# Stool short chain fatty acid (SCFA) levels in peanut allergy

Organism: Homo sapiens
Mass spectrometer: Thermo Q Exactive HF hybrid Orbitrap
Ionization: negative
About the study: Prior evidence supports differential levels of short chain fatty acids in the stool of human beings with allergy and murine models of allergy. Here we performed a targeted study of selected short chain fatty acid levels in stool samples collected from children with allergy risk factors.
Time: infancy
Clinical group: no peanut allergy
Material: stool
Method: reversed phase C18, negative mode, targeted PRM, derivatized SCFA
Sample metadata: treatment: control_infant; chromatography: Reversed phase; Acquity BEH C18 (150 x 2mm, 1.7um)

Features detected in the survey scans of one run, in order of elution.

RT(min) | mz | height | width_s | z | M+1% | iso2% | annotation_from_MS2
5.93 | 395.1593 | 6.1e4 | 4 | - | - | - |
5.93 | 295.0434 | 5.5e4 | 6 | - | - | - |
5.93 | 159.0667 | 2.0e5 | 4 | - | - | - |
5.93 | 292.0342 | 6.1e4 | 5 | - | - | - |
5.94 | 178.0615 | 5.3e5 | 8 | 1 | 10 | - |
5.94 | 151.0503 | 1.6e5 | 7 | - | - | - |
5.94 | 180.0772 | 1.2e5 | 7 | - | - | - |
5.94 | 160.0620 | 1.2e5 | 25 | - | - | - |
5.94 | 226.0732 | 7.5e4 | 5 | - | - | - |
5.94 | 271.0951 | 7.0e4 | 5 | - | - | - |
5.94 | 173.0825 | 6.9e4 | 2 | - | - | - |
5.94 | 197.0271 | 2.0e5 | 3 | - | - | - |
5.94 | 187.0065 | 9.8e4 | 43 | - | - | - |
5.94 | 278.0896 | 6.2e4 | 5 | - | - | - |
5.94 | 214.8327 | 5.9e4 | 26 | - | - | - |
5.95 | 196.9714 | 1.6e5 | 90 | - | - | - |
5.95 | 406.9673 | 6.1e4 | 6 | - | - | - |
5.95 | 454.2578 | 6.1e4 | 5 | - | - | - |
5.95 | 178.9771 | 5.2e4 | 247 | - | - | - |
5.95 | 194.1049 | 2.4e5 | 2 | - | - | - |
5.95 | 197.1246 | 1.9e5 | 2 | - | - | - |
5.95 | 262.0446 | 1.4e5 | 7 | - | - | - |
5.97 | 175.0618 | 4.5e5 | 21 | - | - | - |
5.97 | 164.0457 | 3.8e5 | 16 | - | - | - |
5.97 | 232.0838 | 1.6e5 | 4 | - | - | - |
5.97 | 203.0569 | 1.4e5 | 2 | - | - | - |
5.97 | 218.0679 | 1.3e5 | 5 | - | - | - |
5.97 | 158.0351 | 9.2e4 | 2 | - | - | - |
5.97 | 190.0618 | 8.9e4 | 4 | - | - | - |
5.97 | 259.0950 | 8.4e4 | 5 | - | - | - |
5.97 | 246.0995 | 8.3e4 | 5 | - | - | - |
5.97 | 185.0462 | 7.4e4 | 5 | - | - | - |
5.97 | 192.0776 | 7.2e4 | 4 | - | - | - |
5.97 | 189.0412 | 7.2e4 | 5 | - | - | - |
5.97 | 183.0517 | 6.5e4 | 3 | - | - | - |
5.97 | 206.0565 | 6.3e4 | 5 | - | - | - |
5.97 | 155.0354 | 6.3e4 | 5 | - | - | - |
5.97 | 213.0777 | 6.2e4 | 2 | - | - | - |
5.97 | 163.0505 | 6.0e4 | 3 | - | - | - |
5.97 | 173.0826 | 6.0e4 | 2 | - | - | - |
5.97 | 231.0885 | 5.7e4 | 8 | - | - | - |
5.97 | 289.1057 | 5.5e4 | 5 | - | - | - |
5.97 | 161.0115 | 5.5e4 | 5 | - | - | - |
5.97 | 212.0574 | 5.4e4 | 7 | - | - | - |
6.13 | 341.0893 | 6.4e5 | 6 | 1 | 17 | - |
6.13 | 387.0951 | 1.3e5 | 6 | 1 | 18 | - |
6.14 | 409.0770 | 5.8e4 | 5 | - | - | - |
6.14 | 377.0662 | 6.1e4 | 6 | 1 | 20 | 34 |
6.16 | 293.1259 | 5.3e4 | 6 | - | - | - |
6.26 | 233.9535 | 6.0e4 | 5 | - | - | - |
6.28 | 266.0784 | 1.4e5 | 6 | 1 | 12 | - |
6.30 | 353.1470 | 1.1e5 | 5 | 1 | 16 | - |
6.30 | 252.0990 | 8.7e4 | 5 | - | - | - |
6.36 | 344.1102 | 7.6e4 | 5 | - | - | - |
6.47 | 257.0681 | 1.7e5 | 5 | 1 | 12 | - |
6.47 | 284.1414 | 1.2e5 | 5 | 1 | 12 | - |
6.52 | 279.1100 | 6.1e4 | 6 | - | - | - |
6.55 | 266.0784 | 8.2e4 | 5 | - | - | - |
6.67 | 264.0628 | 7.3e5 | 5 | 1 | 12 | - |
6.72 | 266.0785 | 6.6e4 | 6 | - | - | - |
6.81 | 187.0970 | 1.1e5 | 18 | - | - | - |
6.82 | 213.0891 | 6.2e4 | 32 | - | - | - |
6.82 | 252.0991 | 1.2e5 | 6 | 1 | 14 | - |
6.88 | 234.0520 | 2.6e5 | 5 | 1 | 12 | - |
6.95 | 282.1289 | 9.8e4 | 7 | 1 | 20 | 17 |
6.96 | 159.0668 | 2.3e5 | 65 | - | - | - |
7.00 | 252.0626 | 6.2e4 | 5 | - | - | - |
7.00 | 206.0569 | 5.6e4 | 5 | - | - | - |
7.00 | 233.0679 | 6.3e4 | 8 | - | - | - |
7.02 | 205.8394 | 2.3e5 | 10 | - | - | - |
7.02 | 207.8364 | 2.1e5 | 7 | - | - | - |
7.02 | 209.8335 | 6.2e4 | 10 | - | - | - |
7.04 | 257.0793 | 5.8e4 | 8 | - | - | - |
7.05 | 327.0973 | 5.2e4 | 5 | - | - | - |
7.06 | 337.9694 | 5.4e4 | 6 | - | - | - |
7.06 | 213.1037 | 4.5e7 | 6 | 1 | 10 | 1 |
7.06 | 249.0808 | 3.1e6 | 5 | 1 | 10 | 33 |
7.06 | 197.1088 | 4.3e5 | 5 | 1 | 10 | - |
7.06 | 276.0999 | 2.6e5 | 5 | - | - | - |
7.06 | 281.0918 | 1.5e5 | 6 | 1 | 17 | - |
7.06 | 426.0146 | 8.8e4 | 5 | - | - | - |
7.06 | 296.0889 | 8.2e4 | 5 | - | - | - |
7.06 | 310.9313 | 7.2e4 | 188 | - | - | - |
7.06 | 309.9949 | 7.1e4 | 6 | - | - | - |
7.06 | 315.0297 | 6.6e4 | 5 | - | - | - |
7.06 | 259.1098 | 5.9e4 | 6 | - | - | - |
7.07 | 214.1009 | 4.7e5 | 6 | 1 | 11 | - |
7.07 | 311.0813 | 6.7e4 | 6 | - | - | - |
7.07 | 313.0293 | 5.7e4 | 5 | - | - | - |
7.07 | 157.0511 | 3.0e5 | 80 | - | - | - |
7.07 | 159.0667 | 2.2e5 | 2 | - | - | - |
7.07 | 427.2158 | 1.0e5 | 4 | 1 | 14 | - |
7.07 | 199.1245 | 9.0e4 | 5 | - | - | - |
7.08 | 212.0977 | 1.3e6 | 5 | - | - | - |
7.08 | 358.0270 | 1.1e5 | 5 | - | - | - |
7.08 | 248.0747 | 9.5e4 | 5 | - | - | - |
7.08 | 327.0848 | 5.6e4 | 5 | - | - | - |
7.09 | 282.0996 | 5.8e4 | 6 | - | - | - |
7.09 | 159.0667 | 2.2e5 | 1 | - | - | - |
7.09 | 185.0463 | 6.5e4 | 3 | - | - | - |
7.10 | 209.0699 | 1.5e5 | 3 | - | - | - |
7.11 | 208.0724 | 1.6e7 | 6 | 1 | 10 | 1 |
7.11 | 244.0494 | 8.5e5 | 4 | 1 | 9 | 35 |
7.11 | 271.0686 | 7.7e4 | 5 | - | - | - |
7.11 | 276.0603 | 6.0e4 | 6 | - | - | - |
7.11 | 422.1848 | 5.9e4 | 4 | - | - | - |
7.12 | 160.0508 | 2.7e5 | 1 | - | - | - |
7.12 | 200.0574 | 1.1e5 | 1 | - | - | - |
7.12 | 170.0564 | 1.0e5 | 1 | - | - | - |
7.12 | 172.0509 | 9.7e4 | 1 | - | - | - |
7.12 | 259.0950 | 8.1e4 | 1 | - | - | - |
7.12 | 250.0945 | 7.9e4 | 1 | - | - | - |
7.12 | 159.0304 | 7.6e4 | 1 | - | - | - |
7.12 | 189.0413 | 6.8e4 | 1 | - | - | - |
7.12 | 155.0355 | 6.6e4 | 1 | - | - | - |
7.12 | 163.0505 | 6.4e4 | 1 | - | - | - |
7.12 | 258.0997 | 6.4e4 | 1 | - | - | - |
7.12 | 211.0737 | 6.3e4 | 3 | - | - | - |
7.12 | 229.0730 | 6.3e4 | 1 | - | - | - |
7.12 | 253.0844 | 5.7e4 | 1 | - | - | - |
7.12 | 212.0574 | 5.5e4 | 1 | - | - | - |
7.12 | 289.1057 | 5.3e4 | 1 | - | - | - |
7.12 | 165.0661 | 5.2e4 | 2 | - | - | - |
7.12 | 245.0792 | 5.2e4 | 3 | - | - | - |
7.12 | 192.0773 | 1.9e5 | 6 | 1 | 9 | - |
7.12 | 218.0680 | 1.1e5 | 1 | - | - | - |
7.12 | 190.0616 | 9.9e4 | 1 | - | - | - |
7.12 | 158.0351 | 8.9e4 | 1 | - | - | - |
7.12 | 271.0952 | 7.8e4 | 1 | - | - | - |
7.12 | 240.0890 | 6.9e4 | 1 | - | - | - |
7.12 | 197.0675 | 6.8e4 | 1 | - | - | - |
7.12 | 196.0625 | 6.5e4 | 1 | - | - | - |
7.12 | 231.0998 | 6.2e4 | 1 | - | - | - |
7.12 | 285.1107 | 5.7e4 | 2 | - | - | - |
7.13 | 207.8365 | 1.8e5 | 5 | - | - | - |
7.13 | 209.0694 | 1.5e5 | 2 | 1 | 12 | - |
7.13 | 205.9368 | 6.8e4 | 69 | - | - | - |
7.13 | 236.9294 | 5.7e4 | 208 | - | - | - |
7.13 | 207.0647 | 6.8e4 | 5 | - | - | - |
7.13 | 215.8680 | 6.3e4 | 9 | - | - | - |
7.14 | 167.0454 | 6.3e4 | 2 | - | - | - |
7.14 | 240.0889 | 6.0e4 | 2 | - | - | - |
7.14 | 258.0997 | 5.8e4 | 2 | - | - | - |
7.15 | 232.0838 | 1.6e5 | 2 | - | - | - |
7.15 | 176.0458 | 1.4e5 | 2 | - | - | - |
7.15 | 218.0680 | 1.3e5 | 2 | - | - | - |
7.15 | 203.0571 | 1.3e5 | 2 | - | - | - |
7.15 | 217.0726 | 1.2e5 | 2 | - | - | - |
7.15 | 151.0503 | 1.2e5 | 2 | - | - | - |
7.15 | 199.0620 | 1.0e5 | 2 | - | - | - |
7.15 | 244.0839 | 1.0e5 | 2 | - | - | - |
7.15 | 181.0724 | 9.9e4 | 2 | - | - | - |
7.15 | 246.0996 | 9.7e4 | 2 | - | - | - |
7.15 | 230.0682 | 9.2e4 | 2 | - | - | - |
7.15 | 158.0351 | 9.2e4 | 2 | 1 | 20 | - |
7.15 | 172.0509 | 9.1e4 | 2 | - | - | - |
7.15 | 235.0835 | 8.7e4 | 2 | - | - | - |
7.15 | 221.0676 | 8.6e4 | 2 | - | - | - |
7.15 | 271.0951 | 7.5e4 | 2 | - | - | - |
7.15 | 273.1108 | 7.5e4 | 2 | - | - | - |
7.15 | 200.0673 | 7.3e4 | 3 | - | - | - |
7.15 | 236.0788 | 6.9e4 | 2 | - | - | - |
7.15 | 211.0834 | 6.6e4 | 2 | - | - | - |
7.15 | 262.0947 | 6.4e4 | 3 | - | - | - |
7.15 | 180.0408 | 6.4e4 | 3 | - | - | - |
7.15 | 212.0573 | 6.3e4 | 2 | - | - | - |
7.15 | 250.0945 | 6.1e4 | 2 | - | - | - |
7.15 | 237.0992 | 5.6e4 | 2 | - | - | - |
7.15 | 256.0841 | 5.6e4 | 1 | - | - | - |
7.15 | 285.1107 | 5.6e4 | 2 | - | - | - |
7.15 | 233.0678 | 5.6e4 | 2 | - | - | - |
7.15 | 239.0785 | 5.3e4 | 3 | - | - | - |
7.16 | 316.0940 | 6.8e4 | 5 | - | - | - |
7.16 | 208.1268 | 5.4e4 | 4 | - | - | - |
7.45 | 192.9284 | 1.4e5 | 77 | - | - | - |
7.45 | 151.0392 | 1.0e5 | 4 | - | - | - |
7.49 | 266.0785 | 1.1e6 | 6 | 1 | 12 | - |
7.49 | 234.0520 | 4.0e5 | 6 | 1 | 11 | - |
7.49 | 302.0552 | 5.5e4 | 5 | - | - | - |
7.51 | 260.0444 | 1.1e5 | 5 | - | - | - |
7.55 | 296.1445 | 3.4e5 | 5 | 1 | 15 | - |
7.58 | 272.0350 | 7.7e4 | 5 | - | - | - |
7.63 | 325.0978 | 6.4e4 | 5 | - | - | - |
7.65 | 210.0517 | 5.2e4 | 5 | - | - | - |
7.69 | 322.0602 | 7.0e4 | 5 | - | - | - |
7.69 | 354.0711 | 7.7e4 | 4 | - | - | - |
7.70 | 286.0836 | 1.3e6 | 5 | 1 | 15 | - |
7.91 | 266.0785 | 5.4e4 | 6 | - | - | - |
7.93 | 220.0725 | 7.0e4 | 7 | - | - | - |
7.95 | 265.9260 | 6.2e4 | 5 | - | - | - |
7.98 | 302.1823 | 6.5e4 | 5 | - | - | - |
8.00 | 252.0991 | 6.4e5 | 5 | 1 | 12 | - |
8.04 | 250.1026 | 8.9e4 | 4 | - | - | - |
8.05 | 280.0943 | 7.4e4 | 6 | - | - | - |
8.07 | 247.0837 | 1.2e5 | 6 | 1 | 14 | - |
8.07 | 293.0895 | 6.2e4 | 5 | - | - | - |
8.11 | 189.0777 | 3.3e5 | 18 | - | - | - |
8.11 | 160.0508 | 2.8e5 | 11 | - | - | - |
8.11 | 172.0622 | 2.6e5 | 24 | - | - | - |
8.11 | 178.0615 | 2.6e5 | 24 | 1 | 10 | - |
8.11 | 205.0728 | 2.3e5 | 18 | 1 | 11 | - |
8.11 | 173.0462 | 2.2e5 | 22 | - | - | - |
8.11 | 201.0778 | 1.8e5 | 18 | - | - | - |
8.11 | 232.0839 | 1.6e5 | 11 | - | - | - |
8.11 | 228.0889 | 1.6e5 | 11 | - | - | - |
8.11 | 204.0887 | 1.6e5 | 22 | - | - | - |
8.11 | 184.0623 | 1.5e5 | 22 | - | - | - |
8.11 | 207.0884 | 1.4e5 | 11 | - | - | - |
8.11 | 174.0666 | 1.4e5 | 11 | - | - | - |
8.11 | 196.0723 | 1.4e5 | 19 | - | - | - |
8.11 | 220.0838 | 1.4e5 | 11 | - | - | - |
8.11 | 176.0459 | 1.2e5 | 11 | - | - | - |
8.11 | 182.0565 | 1.2e5 | 19 | - | - | - |
8.11 | 203.0571 | 1.2e5 | 11 | - | - | - |
8.11 | 176.0571 | 1.2e5 | 19 | - | - | - |
8.11 | 200.0574 | 1.2e5 | 18 | - | - | - |
8.11 | 241.0843 | 1.1e5 | 19 | - | - | - |
8.11 | 180.0772 | 1.1e5 | 22 | - | - | - |
8.11 | 184.0722 | 1.1e5 | 19 | - | - | - |
8.11 | 225.0893 | 1.0e5 | 21 | - | - | - |
8.11 | 210.0782 | 1.0e5 | 18 | - | - | - |
8.11 | 203.0935 | 1.0e5 | 18 | - | - | - |
8.11 | 230.1046 | 1.0e5 | 11 | - | - | - |
8.11 | 181.0725 | 1.0e5 | 18 | - | - | - |
8.11 | 172.0510 | 1.0e5 | 15 | - | - | - |
8.11 | 213.0892 | 1.0e5 | 11 | - | - | - |
8.11 | 169.0513 | 1.0e5 | 19 | - | - | - |
8.11 | 158.0352 | 9.4e4 | 7 | - | - | - |
8.11 | 259.0951 | 9.4e4 | 14 | - | - | - |
8.11 | 177.0411 | 9.1e4 | 18 | - | - | - |
8.11 | 221.0679 | 8.9e4 | 15 | - | - | - |
8.11 | 168.0407 | 8.1e4 | 16 | - | - | - |
8.11 | 155.0355 | 8.1e4 | 11 | - | - | - |
8.11 | 213.0779 | 8.1e4 | 11 | - | - | - |
8.11 | 159.0304 | 7.4e4 | 11 | - | - | - |
8.11 | 236.0789 | 7.3e4 | 11 | - | - | - |
8.11 | 242.1047 | 7.3e4 | 17 | - | - | - |
8.11 | 262.0948 | 7.2e4 | 19 | - | - | - |
8.11 | 250.0947 | 6.8e4 | 11 | - | - | - |
8.11 | 192.0886 | 6.8e4 | 13 | - | - | - |
8.11 | 189.0413 | 6.3e4 | 17 | - | - | - |
8.11 | 197.0677 | 6.3e4 | 11 | - | - | - |
8.11 | 164.0651 | 6.2e4 | 24 | - | - | - |
8.11 | 212.0575 | 6.2e4 | 11 | - | - | - |
8.11 | 229.0730 | 5.8e4 | 11 | - | - | - |
8.11 | 163.0506 | 5.6e4 | 7 | - | - | - |
8.11 | 215.0572 | 5.3e4 | 11 | - | - | - |
8.11 | 261.1107 | 5.2e4 | 7 | - | - | - |
8.12 | 162.0777 | 9.9e4 | 19 | - | - | - |
8.16 | 225.1657 | 9.0e4 | 2 | - | - | - |
8.17 | 159.0668 | 3.8e5 | 29 | - | - | - |
8.17 | 202.0730 | 3.1e5 | 18 | - | - | - |
8.17 | 187.0620 | 3.1e5 | 11 | - | - | - |
8.17 | 177.0775 | 3.1e5 | 19 | 1 | 10 | - |
8.17 | 161.0461 | 3.0e5 | 11 | - | - | - |
8.17 | 166.0614 | 2.6e5 | 19 | - | - | - |
8.17 | 193.0726 | 2.6e5 | 18 | - | - | - |
8.17 | 216.0888 | 2.4e5 | 11 | - | - | - |
8.17 | 191.0569 | 2.4e5 | 28 | - | - | - |
8.17 | 214.0732 | 2.2e5 | 11 | - | - | - |
8.17 | 198.0781 | 1.7e5 | 11 | - | - | - |
8.17 | 160.0621 | 1.7e5 | 18 | - | - | - |
8.17 | 188.0573 | 1.6e5 | 11 | - | - | - |
8.17 | 173.0826 | 1.5e5 | 24 | - | - | - |
8.17 | 151.0617 | 1.5e5 | 30 | - | - | - |
8.17 | 218.0681 | 1.4e5 | 11 | - | - | - |
8.17 | 217.0729 | 1.3e5 | 11 | - | - | - |
8.17 | 167.0567 | 1.2e5 | 11 | - | - | - |
8.17 | 229.0842 | 1.2e5 | 11 | - | - | - |
8.17 | 243.0999 | 1.2e5 | 4 | - | - | - |
8.17 | 200.0938 | 1.1e5 | 10 | - | - | - |
8.17 | 223.0836 | 1.1e5 | 11 | - | - | - |
8.17 | 244.0840 | 1.0e5 | 11 | - | - | - |
8.17 | 170.0564 | 1.0e5 | 17 | - | - | - |
8.17 | 206.0680 | 1.0e5 | 15 | - | - | - |
8.17 | 165.0410 | 8.8e4 | 18 | - | - | - |
8.17 | 196.0624 | 8.7e4 | 9 | - | - | - |
8.17 | 178.0728 | 8.4e4 | 11 | - | - | - |
8.17 | 162.0301 | 6.5e4 | 4 | - | - | - |
8.17 | 194.0678 | 6.3e4 | 4 | - | - | - |
8.18 | 219.0885 | 1.3e5 | 18 | - | - | - |
8.18 | 168.0771 | 8.6e4 | 11 | - | - | - |
8.18 | 157.0610 | 6.4e4 | 30 | - | - | - |
8.18 | 225.0477 | 3.0e5 | 2 | - | - | - |
8.20 | 212.0940 | 9.1e4 | 1 | - | - | - |
8.20 | 150.0664 | 8.6e4 | 5 | - | - | - |
8.20 | 195.0883 | 8.5e4 | 1 | - | - | - |
8.21 | 210.1153 | 8.9e4 | 6 | - | - | - |
8.21 | 370.0299 | 1.5e5 | 5 | - | - | - |
8.21 | 221.8005 | 1.1e5 | 4 | - | - | - |
8.22 | 225.1069 | 7.7e7 | 5 | 1 | 10 | 1 |
8.22 | 261.0840 | 5.3e6 | 3 | 1 | 11 | 32 |
8.22 | 226.1045 | 7.1e5 | 5 | 1 | 10 | 7 |
8.22 | 288.1031 | 4.4e5 | 3 | - | - | - |
8.22 | 451.2222 | 3.8e5 | 3 | 1 | 20 | - |
8.22 | 293.0949 | 3.4e5 | 4 | 1 | 12 | - |
8.22 | 211.1277 | 1.9e5 | 5 | - | - | - |
8.22 | 487.1989 | 1.4e5 | 4 | 1 | 23 | - |
8.22 | 321.9979 | 1.3e5 | 4 | - | - | - |
8.22 | 438.0174 | 1.0e5 | 5 | - | - | - |
8.22 | 339.0877 | 9.3e4 | 6 | 1 | 21 | - |
8.22 | 339.1002 | 9.0e4 | 4 | - | - | - |
8.22 | 323.0749 | 8.9e4 | 5 | - | - | - |
8.22 | 327.0326 | 8.9e4 | 5 | 1 | 20 | - |
8.22 | 323.9958 | 8.1e4 | 4 | - | - | - |
8.22 | 262.0814 | 6.0e4 | 4 | - | - | - |
8.22 | 225.7956 | 5.9e4 | 5 | - | - | - |
8.22 | 309.1398 | 9.7e4 | 5 | - | - | - |
8.23 | 209.1120 | 6.3e5 | 6 | - | - | - |
8.23 | 187.0732 | 5.9e4 | 9 | - | - | - |
8.24 | 224.1009 | 2.6e5 | 4 | - | - | - |
8.24 | 205.9368 | 8.2e4 | 22 | - | - | - |
8.24 | 294.1029 | 5.3e4 | 6 | - | - | - |
8.24 | 258.0652 | 1.8e5 | 3 | - | - | - |
8.24 | 349.9723 | 7.8e4 | 5 | - | - | - |
8.24 | 296.1445 | 7.0e4 | 5 | - | - | - |
8.25 | 160.0620 | 2.8e5 | 3 | - | - | - |
8.25 | 259.0950 | 1.6e5 | 4 | - | - | - |
8.25 | 253.0843 | 1.4e5 | 2 | - | - | - |
8.25 | 273.1108 | 1.3e5 | 5 | - | - | - |
8.25 | 236.0788 | 1.3e5 | 2 | - | - | - |
8.25 | 245.0791 | 1.1e5 | 1 | - | - | - |
8.25 | 223.0738 | 9.4e4 | 2 | - | - | - |
8.25 | 242.0683 | 9.0e4 | 9 | - | - | - |
8.25 | 174.0414 | 8.7e4 | 4 | - | - | - |
8.25 | 233.0788 | 7.5e4 | 1 | - | - | - |
8.25 | 275.0901 | 7.4e4 | 3 | - | - | - |
8.25 | 188.0460 | 6.9e4 | 4 | - | - | - |
8.25 | 224.0944 | 6.5e4 | 1 | - | - | - |
8.25 | 211.0622 | 6.5e4 | 2 | - | - | - |
8.25 | 239.0685 | 6.3e4 | 4 | - | - | - |
8.25 | 265.0846 | 6.0e4 | 5 | - | - | - |
8.25 | 169.0723 | 6.0e4 | 3 | - | - | - |
8.25 | 238.0734 | 5.7e4 | 5 | - | - | - |
8.25 | 179.0932 | 5.6e4 | 6 | - | - | - |
8.25 | 309.1219 | 5.6e4 | 4 | - | - | - |
8.25 | 295.0949 | 5.4e4 | 5 | - | - | - |
8.25 | 339.1325 | 5.3e4 | 3 | - | - | - |
8.25 | 197.0463 | 5.2e4 | 3 | - | - | - |
8.28 | 280.0944 | 6.4e4 | 6 | - | - | - |
8.30 | 229.1320 | 1.3e5 | 5 | - | - | - |
8.30 | 225.0355 | 6.3e4 | 7 | - | - | - |
8.31 | 157.0511 | 5.3e5 | 7 | - | - | - |
8.32 | 254.0605 | 4.0e5 | 5 | 1 | 13 | - | C10H12N3O3S-
8.34 | 225.1777 | 1.0e5 | 3 | - | - | - |
8.34 | 323.0842 | 7.9e4 | 6 | - | - | - |
8.34 | 325.0323 | 6.4e4 | 6 | - | - | - |
8.35 | 258.0651 | 5.0e5 | 2 | - | - | - | C10H13ClN3O3-
8.35 | 225.0483 | 4.2e5 | 1 | - | - | - |
8.35 | 451.2221 | 3.1e5 | 4 | 1 | 23 | - |
8.35 | 203.9391 | 2.9e5 | 7 | - | - | - |
8.35 | 260.0622 | 1.5e5 | 5 | - | - | - |
8.35 | 180.9228 | 1.4e5 | 2 | - | - | - |
8.35 | 224.1007 | 1.3e5 | 7 | - | - | - |
8.35 | 487.1989 | 1.2e5 | 2 | - | - | - |
8.35 | 271.1129 | 1.1e5 | 6 | - | - | - |
8.35 | 262.0812 | 6.5e4 | 4 | - | - | - |
8.35 | 225.0364 | 9.6e4 | 4 | - | - | - |
8.35 | 403.1010 | 6.7e4 | 5 | - | - | - |
8.36 | 175.0618 | 7.2e5 | 2 | - | - | - |
8.36 | 187.0619 | 4.3e5 | 4 | - | - | - |
8.36 | 191.0569 | 3.6e5 | 2 | - | - | - |
8.36 | 214.0731 | 3.3e5 | 4 | - | - | - |
8.36 | 216.0888 | 3.2e5 | 2 | - | - | - |
8.36 | 232.0837 | 2.4e5 | 2 | - | - | - |
8.36 | 220.0839 | 2.1e5 | 2 | - | - | - |
8.36 | 218.0681 | 2.0e5 | 2 | - | - | - |
8.36 | 203.0570 | 1.9e5 | 2 | - | - | - |
8.36 | 176.0458 | 1.9e5 | 2 | - | - | - |
8.36 | 151.0504 | 1.8e5 | 2 | - | - | - |
8.36 | 241.0841 | 1.8e5 | 5 | - | - | - |
8.36 | 199.0621 | 1.7e5 | 2 | - | - | - |
8.36 | 209.0677 | 1.6e5 | 2 | - | - | - |
8.36 | 243.0998 | 1.6e5 | 2 | - | - | - |
8.36 | 229.0839 | 1.6e5 | 2 | - | - | - |
8.36 | 244.0838 | 1.5e5 | 2 | - | - | - |
8.36 | 221.0681 | 1.5e5 | 3 | - | - | - |
8.36 | 234.0994 | 1.4e5 | 2 | - | - | - |
8.36 | 172.0509 | 1.4e5 | 3 | - | - | - |
8.36 | 177.0411 | 1.4e5 | 2 | - | - | - |
8.36 | 212.0939 | 1.3e5 | 2 | - | - | - |
8.36 | 240.0890 | 1.3e5 | 4 | - | - | - |
8.36 | 150.0663 | 1.3e5 | 2 | - | - | - |
8.36 | 158.0351 | 1.2e5 | 3 | - | - | - |
8.36 | 258.0998 | 1.2e5 | 5 | - | - | - |
8.36 | 199.0734 | 1.2e5 | 2 | - | - | - |
8.36 | 218.1044 | 1.2e5 | 3 | - | - | - |
8.36 | 159.0304 | 1.2e5 | 4 | - | - | - |
8.36 | 242.1047 | 1.1e5 | 2 | - | - | - |
8.36 | 226.0729 | 1.1e5 | 4 | - | - | - |
8.36 | 213.0779 | 1.1e5 | 2 | - | - | - |
8.36 | 192.0885 | 1.1e5 | 2 | - | - | - |
8.36 | 231.0885 | 1.0e5 | 4 | - | - | - |
8.36 | 248.0788 | 9.8e4 | 2 | - | - | - |
8.36 | 236.0788 | 9.8e4 | 2 | - | - | - |
8.36 | 274.0948 | 9.6e4 | 2 | - | - | - |
8.36 | 176.0822 | 9.5e4 | 3 | - | - | - |
8.36 | 253.0843 | 9.4e4 | 4 | - | - | - |
8.36 | 267.1001 | 9.4e4 | 4 | - | - | - |
8.36 | 270.1110 | 9.3e4 | 3 | - | - | - |
